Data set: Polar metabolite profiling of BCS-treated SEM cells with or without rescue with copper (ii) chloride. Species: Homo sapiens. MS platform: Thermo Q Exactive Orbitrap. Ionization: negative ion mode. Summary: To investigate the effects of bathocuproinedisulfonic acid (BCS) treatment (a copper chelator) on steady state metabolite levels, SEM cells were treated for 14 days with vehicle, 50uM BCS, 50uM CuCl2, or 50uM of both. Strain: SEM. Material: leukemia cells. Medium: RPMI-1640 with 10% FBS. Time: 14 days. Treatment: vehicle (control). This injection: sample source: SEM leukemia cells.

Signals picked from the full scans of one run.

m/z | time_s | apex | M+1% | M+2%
249.025 | 677 | 4.3e5 | 11 | -
407.084 | 677 | 2.4e5 | - | -
241.035 | 677 | 1.8e5 | - | -
287.041 | 677 | 1.8e5 | - | -
175.036 | 679 | 1.5e6 | 5 | -
132.030 | 679 | 1.5e6 | - | -
247.046 | 679 | 1.3e6 | 10 | -
267.036 | 679 | 5.6e5 | - | -
367.031 | 679 | 2.3e5 | 19 | -
509.059 | 679 | 1.9e5 | 21 | -
135.971 | 679 | 1.3e5 | - | -
329.052 | 679 | 1.2e5 | - | -
391.089 | 680 | 1.3e5 | - | -
293.051 | 680 | 1.3e6 | 13 | -
333.047 | 680 | 2.1e5 | - | -
351.057 | 680 | 1.5e5 | - | -
159.030 | 680 | 1.1e5 | - | -
155.108 | 680 | 1.0e5 | - | -
249.062 | 682 | 5.5e5 | - | -
281.052 | 682 | 3.0e5 | - | -
347.062 | 682 | 1.7e5 | - | -
200.986 | 682 | 1.6e5 | - | -
363.057 | 682 | 1.3e5 | - | -
189.041 | 682 | 1.1e5 | - | -
341.052 | 682 | 9.6e4 | - | -
169.051 | 682 | 9.5e4 | - | -
275.041 | 683 | 1.0e6 | - | -
221.030 | 683 | 6.8e5 | - | -
309.047 | 683 | 3.2e5 | 15 | -
185.046 | 683 | 2.0e5 | - | -
323.062 | 683 | 1.7e5 | - | -
237.004 | 683 | 1.4e5 | - | -
98.967 | 683 | 1.1e5 | - | -
339.057 | 683 | 1.0e5 | - | -
257.030 | 684 | 4.6e5 | 15 | -
341.073 | 685 | 1.1e6 | 13 | -
321.047 | 685 | 2.7e5 | - | -
243.015 | 685 | 1.0e5 | - | -
315.036 | 686 | 2.3e5 | - | -
135.035 | 686 | 1.3e5 | - | -
